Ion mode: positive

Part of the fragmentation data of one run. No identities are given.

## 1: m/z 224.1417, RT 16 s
{"ms2": {"77.040": 10,"79.053": 14,"91.055": 71,"91.068": 12,"93.068": 45,"103.057": 11,"118.947": 10,"119.055": 22,"120.969": 11,"121.063": 61,"122.070": 11,"128.063": 11,"131.994": 12,"138.978": 10,"149.027": 25,"165.055": 100,"165.067": 29,"166.054": 12,"176.985": 11,"194.004": 11,"201.984": 13,"207.116": 12}}

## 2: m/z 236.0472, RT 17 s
{"ms2": {"106.991": 41,"117.956": 21,"125.003": 100,"125.965": 27,"135.945": 64,"148.988": 23,"150.135": 20,"154.003": 19,"158.980": 23,"163.964": 23,"175.021": 31,"175.978": 21,"176.982": 57,"178.993": 21,"179.996": 21,"193.003": 22,"193.022": 61,"193.037": 56,"194.991": 37,"200.003": 21,"205.994": 32,"217.002": 21}}

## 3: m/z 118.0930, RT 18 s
{"ms2": {"99.949": 59,"101.111": 16,"102.069": 63,"105.038": 59,"112.045": 100,"113.965": 73}}

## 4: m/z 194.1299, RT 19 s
{"ms2": {"75.915": 8,"107.004": 8,"107.054": 16,"107.113": 10,"107.126": 6,"123.078": 7,"129.927": 6,"135.046": 100,"135.065": 15,"138.085": 7,"147.157": 5,"165.036": 11,"176.074": 7,"180.981": 14,"188.973": 14,"190.969": 14}}

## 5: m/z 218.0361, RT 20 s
{"ms2": {"90.954": 15,"106.989": 18,"113.964": 14,"114.984": 40,"118.945": 34,"130.980": 31,"132.992": 22,"133.008": 26,"136.956": 18,"136.986": 15,"136.997": 15,"147.025": 14,"148.995": 15,"152.964": 16,"153.969": 15,"158.975": 65,"158.994": 15,"159.966": 21,"165.993": 14,"176.985": 100,"178.011": 18,"199.996": 15}}

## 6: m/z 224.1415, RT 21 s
{"ms2": {"77.042": 9,"84.978": 3,"91.054": 100,"93.070": 61,"94.071": 7,"102.052": 9,"117.073": 9,"119.048": 7,"121.057": 14,"121.068": 32,"121.084": 8,"135.040": 6,"149.025": 11,"164.831": 5,"165.054": 69,"165.910": 3,"176.983": 6,"182.965": 4,"206.078": 17,"212.810": 4,"215.910": 6,"216.937": 10}}

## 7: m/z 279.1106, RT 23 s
{"ms2": {"100.970": 13,"130.977": 14,"132.993": 10,"135.945": 40,"136.955": 12,"148.989": 10,"149.023": 100,"150.029": 10,"153.955": 27,"158.974": 30,"162.963": 11,"167.034": 9,"176.984": 97,"179.000": 31,"180.002": 10,"194.995": 14,"197.011": 15,"201.046": 12,"203.001": 17,"205.014": 26,"219.063": 12,"236.036": 11}}

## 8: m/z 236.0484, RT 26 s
{"ms2": {"91.058": 16,"102.949": 17,"106.994": 31,"118.978": 19,"125.004": 92,"130.005": 16,"130.999": 15,"134.985": 18,"135.948": 27,"136.953": 31,"148.020": 16,"148.990": 17,"151.977": 18,"153.975": 15,"158.974": 20,"161.986": 16,"162.991": 16,"176.982": 100,"191.997": 21,"197.011": 15,"200.003": 18,"202.932": 18}}

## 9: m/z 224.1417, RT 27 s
{"ms2": {"79.059": 16,"86.061": 19,"91.053": 38,"93.070": 78,"103.057": 13,"116.055": 16,"119.053": 14,"121.066": 53,"121.070": 59,"121.091": 16,"121.158": 14,"131.975": 16,"132.968": 14,"138.989": 14,"165.057": 100,"166.061": 52,"166.945": 14,"171.016": 16,"178.123": 13,"180.088": 14,"198.954": 13,"209.028": 14}}

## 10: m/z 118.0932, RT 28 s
{"ms2": {"89.952": 83,"90.948": 100,"102.061": 83,"105.046": 100,"106.975": 20,"112.047": 63,"113.964": 23,"114.129": 23,"115.963": 60}}

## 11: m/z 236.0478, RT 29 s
{"ms2": {"79.009": 14,"90.947": 15,"106.992": 64,"108.959": 18,"117.958": 14,"121.045": 16,"125.004": 100,"132.975": 16,"136.954": 14,"148.952": 16,"148.986": 18,"150.984": 13,"166.994": 20,"175.019": 63,"176.983": 23,"177.099": 13,"178.999": 15,"182.982": 13,"184.037": 19,"193.031": 32,"200.033": 17,"219.043": 15}}

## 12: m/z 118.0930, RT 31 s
{"ms2": {"81.050": 9,"84.954": 14,"88.932": 27,"89.075": 10,"92.049": 22,"102.951": 10,"103.876": 16,"105.040": 45,"114.994": 31,"118.097": 100}}

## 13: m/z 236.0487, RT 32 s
{"ms2": {"85.031": 11,"105.004": 12,"106.992": 23,"118.942": 15,"118.948": 15,"125.002": 23,"127.036": 12,"130.084": 11,"147.052": 20,"152.983": 12,"153.955": 41,"156.970": 11,"158.975": 25,"175.001": 12,"175.020": 21,"176.986": 100,"177.056": 12,"193.028": 31,"198.107": 11,"209.033": 20,"215.015": 11,"223.074": 13}}

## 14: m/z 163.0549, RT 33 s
{"ms2": {"84.960": 100,"85.937": 5,"86.991": 12,"87.867": 5,"97.041": 15,"100.024": 13,"104.040": 19,"115.969": 10,"117.068": 12,"118.039": 20,"119.039": 12,"129.106": 18,"132.915": 12,"132.986": 15,"135.052": 17,"137.055": 48,"146.039": 18,"146.054": 22,"146.078": 12,"147.147": 13,"150.981": 10,"158.036": 15}}

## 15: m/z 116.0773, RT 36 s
{"ms2": {"88.046": 83,"88.070": 55,"93.900": 31,"96.032": 95,"97.068": 83,"97.077": 52,"98.059": 40,"106.040": 90,"112.056": 100}}

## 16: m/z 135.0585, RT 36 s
{"ms2": {"97.073": 3,"98.059": 8,"98.078": 4,"105.042": 10,"114.047": 3,"115.084": 3,"116.070": 100,"117.077": 14,"133.092": 2}}

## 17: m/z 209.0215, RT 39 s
{"ms2": {"82.028": 14,"84.049": 19,"105.071": 22,"110.061": 10,"121.064": 6,"122.886": 18,"122.917": 25,"122.926": 100,"123.963": 16,"124.933": 17,"140.121": 7,"161.136": 24,"182.161": 19}}

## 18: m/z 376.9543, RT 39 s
{"ms2": {"122.925": 44,"124.930": 10,"156.074": 22,"181.958": 9,"181.975": 12,"189.161": 11,"198.117": 7,"198.127": 9,"200.125": 13,"206.884": 18,"208.880": 11,"208.973": 69,"209.009": 100,"210.985": 8,"231.979": 8,"231.991": 17,"232.003": 9,"236.079": 22,"292.834": 8,"316.964": 9,"334.202": 10,"339.096": 12}}

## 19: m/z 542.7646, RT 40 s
{"ms2": {"175.120": 75,"198.126": 71,"208.997": 19,"209.011": 41,"212.850": 100,"213.077": 75,"214.839": 43,"214.852": 24,"222.989": 41,"231.987": 21,"236.073": 92,"251.036": 45,"290.852": 27,"298.833": 19,"298.998": 36,"301.011": 36,"301.025": 26,"339.967": 18,"349.237": 28,"372.006": 19,"372.236": 33,"431.009": 19}}

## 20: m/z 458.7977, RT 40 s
{"ms2": {"100.076": 26,"147.117": 34,"174.896": 46,"175.120": 98,"184.074": 32,"198.123": 90,"212.844": 40,"212.854": 51,"213.075": 47,"214.076": 26,"214.839": 28,"216.067": 52,"216.120": 29,"236.095": 44,"241.143": 25,"242.124": 27,"260.111": 46,"260.193": 33,"298.995": 42,"421.177": 42,"439.193": 94,"457.202": 100}}

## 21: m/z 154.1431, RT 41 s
{"ms2": {"82.051": 15,"83.060": 10,"85.912": 3,"93.047": 12,"95.060": 100,"95.085": 5,"95.100": 5,"96.065": 5,"98.984": 13,"108.069": 6,"110.072": 41,"110.095": 5,"111.044": 5,"122.070": 14,"122.078": 6,"123.078": 5,"137.094": 64,"138.101": 6,"144.112": 5}}

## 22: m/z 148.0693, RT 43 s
{"ms2": {"84.045": 100,"85.028": 3,"85.048": 7,"102.055": 11,"130.050": 13}}

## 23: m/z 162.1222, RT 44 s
{"ms2": {"85.029": 36,"102.092": 44,"103.039": 100,"103.095": 3,"104.043": 3,"121.050": 2}}

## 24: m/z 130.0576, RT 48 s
{"ms2": {"83.061": 100,"84.046": 7,"84.066": 8}}

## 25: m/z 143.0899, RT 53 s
{"ms2": {"83.060": 3,"84.080": 7,"97.076": 100,"98.075": 3,"98.084": 6,"101.071": 5,"102.056": 3}}

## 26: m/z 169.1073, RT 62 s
{"ms2": {"80.882": 20,"82.051": 30,"82.068": 31,"84.040": 57,"93.061": 20,"95.060": 63,"96.080": 24,"97.079": 29,"100.075": 33,"105.073": 30,"107.018": 31,"110.066": 38,"114.057": 100,"121.074": 29,"121.091": 32,"124.070": 28,"128.069": 55,"142.054": 32,"152.072": 85,"153.094": 71,"154.096": 20,"167.082": 54}}

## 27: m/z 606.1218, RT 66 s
{"ms2": {"97.025": 5,"98.024": 3,"138.059": 12,"138.070": 3,"144.067": 5,"147.084": 3,"152.056": 91,"152.074": 14,"153.061": 3,"168.065": 6,"204.085": 21,"204.137": 3,"205.086": 3,"286.903": 3,"294.130": 3,"325.043": 12,"328.046": 3,"329.126": 3,"444.033": 100,"444.067": 19,"445.027": 12,"518.266": 3}}

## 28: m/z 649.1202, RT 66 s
{"ms2": {"97.028": 33,"98.031": 2,"213.015": 11,"307.119": 3,"325.043": 100,"326.035": 4,"326.050": 13,"327.054": 3}}

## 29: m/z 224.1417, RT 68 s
{"ms2": {"77.036": 22,"79.015": 8,"81.032": 8,"85.033": 7,"91.054": 51,"92.056": 13,"93.069": 58,"107.050": 8,"121.064": 7,"122.070": 9,"125.022": 9,"127.043": 8,"146.078": 8,"150.056": 11,"151.022": 12,"161.077": 9,"165.056": 100,"165.072": 15,"166.077": 10,"201.015": 8,"222.090": 12,"222.138": 8}}

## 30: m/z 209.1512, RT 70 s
{"ms2": {"77.036": 36,"88.036": 48,"109.064": 38,"118.033": 36,"118.063": 35,"122.113": 70,"122.126": 42,"138.982": 39,"140.050": 38,"147.116": 32,"156.025": 25,"163.128": 20,"164.069": 100,"165.057": 44,"165.075": 25,"173.074": 39,"183.148": 32,"190.096": 32,"192.035": 27,"192.109": 43,"192.145": 30,"193.127": 26}}

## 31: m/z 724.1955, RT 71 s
{"ms2": {"97.026": 15,"136.062": 100,"143.965": 13,"182.998": 14,"184.062": 19,"191.071": 15,"199.116": 18,"219.097": 23,"233.107": 23,"250.082": 16,"304.990": 21,"348.060": 23,"348.074": 40,"349.154": 17,"376.961": 14,"429.043": 19,"429.073": 14,"447.150": 21,"454.196": 17,"481.073": 13,"525.060": 13,"591.497": 15}}

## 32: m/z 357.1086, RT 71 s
{"ms2": {"118.084": 9,"132.066": 10,"165.048": 9,"176.082": 5,"185.099": 7,"186.108": 8,"201.096": 5,"207.060": 26,"227.071": 7,"253.064": 55,"253.139": 8,"254.065": 9,"254.068": 7,"267.136": 6,"268.075": 14,"279.096": 7,"280.066": 5,"295.083": 17,"312.136": 100,"313.096": 22,"313.138": 19,"314.133": 10}}

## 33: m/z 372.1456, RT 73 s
{"ms2": {"99.023": 8,"115.037": 8,"134.072": 6,"136.063": 7,"143.028": 7,"165.075": 7,"170.131": 10,"195.059": 12,"223.057": 27,"223.072": 8,"234.128": 7,"236.089": 12,"237.081": 7,"269.055": 9,"310.101": 7,"310.119": 45,"311.122": 9,"328.133": 100,"328.165": 8,"329.133": 16,"330.140": 19,"356.078": 6}}

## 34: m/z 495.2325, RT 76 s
{"ms2": {"118.088": 34,"130.051": 18,"147.060": 19,"165.076": 54,"181.045": 18,"183.089": 36,"202.093": 36,"212.031": 21,"244.076": 19,"246.088": 100,"246.109": 32,"250.154": 18,"256.112": 21,"279.003": 21,"297.121": 32,"392.089": 20,"430.155": 18,"433.205": 58,"434.117": 19,"435.196": 23,"451.214": 70,"465.184": 18}}

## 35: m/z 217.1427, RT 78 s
{"ms2": {"84.045": 23,"88.967": 33,"100.972": 31,"111.091": 23,"112.073": 26,"112.092": 31,"114.984": 32,"115.097": 22,"116.067": 23,"118.950": 35,"132.993": 27,"158.081": 100,"158.090": 88,"158.975": 36,"159.083": 38,"175.122": 50,"175.146": 35,"176.121": 42,"176.983": 66,"194.996": 36,"200.100": 40,"201.106": 22}}

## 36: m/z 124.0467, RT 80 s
{"ms2": {"78.034": 42,"79.040": 6,"80.050": 100,"81.051": 5,"96.045": 26,"106.031": 3}}

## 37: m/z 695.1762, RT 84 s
{"ms2": {"136.062": 41,"137.066": 2,"348.071": 100,"348.126": 3,"349.072": 17}}

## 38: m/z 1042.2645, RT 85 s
{"ms2": {"136.061": 6,"348.071": 100,"348.113": 5,"348.134": 2,"349.072": 15,"695.132": 23,"696.131": 5}}

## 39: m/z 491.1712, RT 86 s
{"ms2": {"97.031": 2,"102.049": 3,"135.867": 3,"136.062": 90,"136.088": 4,"136.103": 4,"137.062": 3,"170.091": 3,"173.008": 2,"175.123": 2,"234.062": 2,"253.056": 3,"292.128": 2,"341.971": 2,"348.072": 100,"348.094": 13,"348.115": 3,"349.079": 10,"349.136": 2,"368.164": 2,"407.006": 3,"413.959": 2}}

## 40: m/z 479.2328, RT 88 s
{"ms2": {"99.072": 21,"157.014": 21,"181.065": 22,"183.085": 25,"186.099": 21,"187.088": 21,"208.069": 20,"230.095": 64,"230.107": 56,"230.114": 38,"233.112": 100,"233.163": 24,"234.116": 19,"258.011": 24,"271.910": 23,"298.055": 23,"324.995": 25,"332.107": 19,"332.902": 17,"346.974": 19,"387.022": 18,"435.211": 19}}

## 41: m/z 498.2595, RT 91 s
{"ms2": {"86.059": 5,"87.040": 2,"104.072": 11,"170.079": 4,"187.108": 2,"198.074": 8,"216.086": 20,"216.106": 3,"217.095": 2,"233.084": 2,"233.113": 100,"233.135": 9,"233.171": 2,"234.114": 6,"234.125": 6,"235.116": 4}}

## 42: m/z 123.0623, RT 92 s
{"ms2": {"78.034": 18,"79.043": 3,"80.049": 100,"81.051": 5,"81.060": 3,"96.044": 13,"105.044": 4,"106.028": 10}}

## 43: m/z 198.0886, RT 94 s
{"ms2": {"93.034": 15,"94.064": 20,"95.067": 7,"104.050": 6,"105.046": 9,"106.067": 7,"107.054": 8,"110.037": 7,"111.044": 12,"113.050": 7,"113.964": 8,"124.072": 8,"134.067": 10,"135.038": 10,"135.048": 32,"135.063": 10,"139.043": 40,"140.043": 8,"152.071": 100,"153.071": 14,"163.037": 11,"196.112": 6}}

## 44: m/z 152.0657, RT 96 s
{"ms2": {"72.924": 32,"79.055": 97,"95.050": 100,"97.094": 39,"104.057": 77,"121.052": 77,"124.024": 84,"128.044": 87,"134.873": 26,"135.974": 77}}

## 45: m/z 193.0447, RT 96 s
{"ms2": {"84.959": 4,"87.009": 16,"89.038": 9,"103.057": 5,"107.052": 7,"107.061": 4,"111.008": 90,"111.031": 6,"112.016": 13,"114.997": 5,"128.940": 7,"129.018": 100,"129.059": 3,"135.043": 37,"139.003": 90,"140.000": 10,"140.014": 14,"157.014": 31,"165.099": 6,"166.099": 4,"174.969": 5,"181.049": 3}}

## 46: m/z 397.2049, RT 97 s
{"ms2": {"84.044": 22,"86.060": 71,"86.073": 10,"88.062": 8,"124.076": 18,"130.049": 12,"151.084": 28,"152.071": 33,"187.072": 9,"197.094": 26,"215.102": 25,"216.090": 17,"232.119": 13,"233.117": 9,"250.127": 35,"268.140": 100,"269.153": 12,"298.133": 8,"379.174": 23,"380.158": 27,"380.199": 13,"381.155": 8}}

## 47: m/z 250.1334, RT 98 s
{"ms2": {"86.061": 25,"97.029": 30,"97.098": 26,"102.091": 26,"104.047": 33,"105.052": 26,"120.052": 26,"121.077": 100,"122.077": 41,"129.018": 79,"139.003": 42,"142.083": 26,"157.015": 35,"165.073": 29,"175.025": 55,"176.072": 28,"218.127": 32,"221.069": 36,"232.107": 39,"233.089": 26,"241.110": 29,"248.108": 28}}

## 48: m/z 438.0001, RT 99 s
{"ms2": {"84.087": 28,"150.966": 32,"150.990": 30,"161.962": 54,"161.999": 31,"173.954": 26,"173.970": 27,"177.982": 26,"178.964": 30,"179.973": 46,"191.966": 37,"201.095": 37,"220.980": 32,"233.105": 30,"247.142": 26,"258.102": 100,"259.114": 36,"303.994": 33,"328.215": 26,"335.978": 32,"393.977": 54,"396.006": 28}}

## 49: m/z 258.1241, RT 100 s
{"ms2": {"84.044": 100,"85.048": 5,"102.056": 4,"129.066": 18,"130.050": 70,"130.072": 8,"147.076": 12,"159.973": 3,"167.083": 8,"176.984": 4,"195.075": 11,"196.076": 3,"213.087": 10,"223.066": 6,"241.082": 26,"241.127": 2,"242.090": 6}}

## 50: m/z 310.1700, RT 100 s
{"ms2": {"84.043": 21,"91.055": 14,"92.048": 8,"94.066": 10,"104.049": 14,"109.075": 14,"121.077": 100,"121.088": 28,"130.052": 13,"159.093": 11,"175.088": 21,"187.081": 10,"220.110": 9,"232.107": 50,"232.125": 13,"232.145": 11,"233.092": 12,"238.118": 38,"239.127": 9,"250.118": 100,"251.120": 10,"252.124": 8}}

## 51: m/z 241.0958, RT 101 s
{"ms2": {"84.044": 100,"85.050": 12,"92.051": 14,"102.055": 13,"112.082": 12,"114.024": 12,"129.066": 12,"130.056": 12,"135.088": 12,"138.054": 13,"139.974": 12,"141.961": 13,"152.068": 12,"156.979": 12,"159.966": 20,"167.081": 14,"167.947": 12,"170.906": 14,"185.989": 18,"194.096": 12,"223.070": 15,"223.147": 12}}

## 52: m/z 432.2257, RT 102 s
{"ms2": {"84.044": 20,"91.058": 8,"104.057": 12,"121.077": 57,"121.092": 17,"130.052": 24,"131.053": 8,"151.082": 8,"153.073": 29,"154.081": 9,"175.104": 22,"175.113": 25,"176.111": 11,"180.123": 8,"213.121": 9,"232.109": 35,"250.123": 100,"251.129": 16,"252.123": 10,"258.108": 14,"319.072": 8,"369.143": 10}}

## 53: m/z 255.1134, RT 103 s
{"ms2": {"80.048": 6,"80.059": 3,"84.045": 60,"85.049": 2,"108.045": 16,"109.049": 3,"124.040": 5,"126.055": 100,"127.059": 7,"130.050": 30,"131.054": 3,"191.082": 8,"192.067": 8,"192.082": 3,"237.090": 3,"238.072": 37,"239.072": 9,"241.081": 2}}

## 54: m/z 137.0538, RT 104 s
{"ms2": {"82.058": 5,"92.023": 4,"94.038": 60,"94.072": 2,"94.962": 3,"110.011": 2,"110.035": 100,"111.012": 8,"111.038": 5,"112.052": 5,"118.989": 4,"119.034": 89,"119.083": 2,"119.873": 4,"120.038": 8,"120.069": 5,"122.976": 5,"128.047": 3}}

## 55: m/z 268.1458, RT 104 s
{"ms2": {"84.044": 33,"93.057": 7,"94.065": 83,"95.069": 10,"104.049": 15,"106.065": 13,"109.076": 7,"121.076": 100,"122.061": 43,"122.080": 13,"123.069": 30,"129.066": 5,"130.050": 23,"137.045": 30,"139.086": 5,"175.088": 9,"187.087": 16,"232.107": 62,"232.147": 5,"233.093": 17,"233.110": 18,"250.119": 18}}

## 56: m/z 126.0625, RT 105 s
{"ms2": {"77.980": 9,"80.049": 100,"80.058": 26,"81.033": 49,"84.060": 19,"85.045": 16,"96.039": 29,"98.059": 26,"98.926": 8,"99.106": 6,"108.045": 89,"109.030": 42,"116.976": 26,"124.038": 23}}

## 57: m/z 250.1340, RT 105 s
{"ms2": {"84.044": 25,"89.038": 6,"91.056": 5,"94.065": 4,"104.050": 7,"105.054": 2,"117.058": 2,"121.077": 100,"122.077": 5,"124.037": 2,"130.051": 12,"131.062": 3,"135.058": 8,"145.077": 2,"162.027": 4,"186.100": 11,"187.088": 28,"188.086": 4,"232.109": 45,"232.142": 5,"233.093": 30,"233.110": 10}}

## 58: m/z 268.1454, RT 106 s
{"ms2": {"84.044": 26,"91.054": 4,"93.056": 5,"94.065": 86,"95.068": 6,"104.049": 15,"106.065": 9,"109.074": 5,"121.076": 100,"122.060": 29,"122.079": 10,"123.068": 29,"129.066": 4,"130.050": 20,"137.048": 4,"139.086": 5,"175.085": 5,"187.087": 13,"232.109": 52,"233.092": 15,"233.111": 9,"250.120": 13}}

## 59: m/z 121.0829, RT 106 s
{"ms2": {"78.035": 18,"78.047": 16,"84.045": 15,"91.053": 100,"93.067": 11,"94.065": 28,"96.041": 18,"103.974": 6,"104.050": 94,"104.065": 15,"105.057": 34,"106.087": 5,"108.047": 14}}

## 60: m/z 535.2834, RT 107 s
{"ms2": {"84.045": 4,"94.065": 15,"121.077": 28,"122.059": 6,"122.080": 3,"123.067": 4,"130.049": 4,"187.090": 2,"232.108": 25,"233.091": 4,"233.113": 3,"250.119": 100,"250.150": 6,"251.122": 11,"268.129": 94,"268.172": 4,"269.134": 11}}

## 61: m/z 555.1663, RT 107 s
{"ms2": {"121.075": 42,"196.056": 19,"221.196": 16,"226.003": 23,"239.012": 60,"250.117": 77,"268.133": 100,"268.161": 17,"271.983": 23,"290.100": 30,"290.110": 21,"290.129": 20,"299.999": 53,"301.989": 25,"306.082": 20,"313.012": 32,"313.026": 31,"346.005": 31,"356.026": 25,"373.997": 18,"429.073": 17,"493.975": 19}}

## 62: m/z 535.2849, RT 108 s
{"ms2": {"84.045": 3,"94.065": 13,"121.076": 27,"122.061": 4,"122.079": 3,"123.067": 6,"130.051": 7,"187.086": 3,"232.107": 18,"233.092": 5,"233.114": 3,"250.119": 88,"251.122": 9,"268.130": 100,"269.132": 11}}

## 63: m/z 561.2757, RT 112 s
{"ms2": {"84.042": 5,"94.066": 16,"101.072": 3,"121.076": 44,"122.062": 4,"122.081": 3,"123.066": 4,"130.050": 9,"139.087": 6,"232.108": 36,"232.148": 4,"233.108": 8,"250.118": 93,"250.152": 3,"250.159": 6,"250.163": 3,"251.120": 21,"268.131": 100,"268.167": 10,"269.131": 29,"270.138": 3,"278.054": 3}}
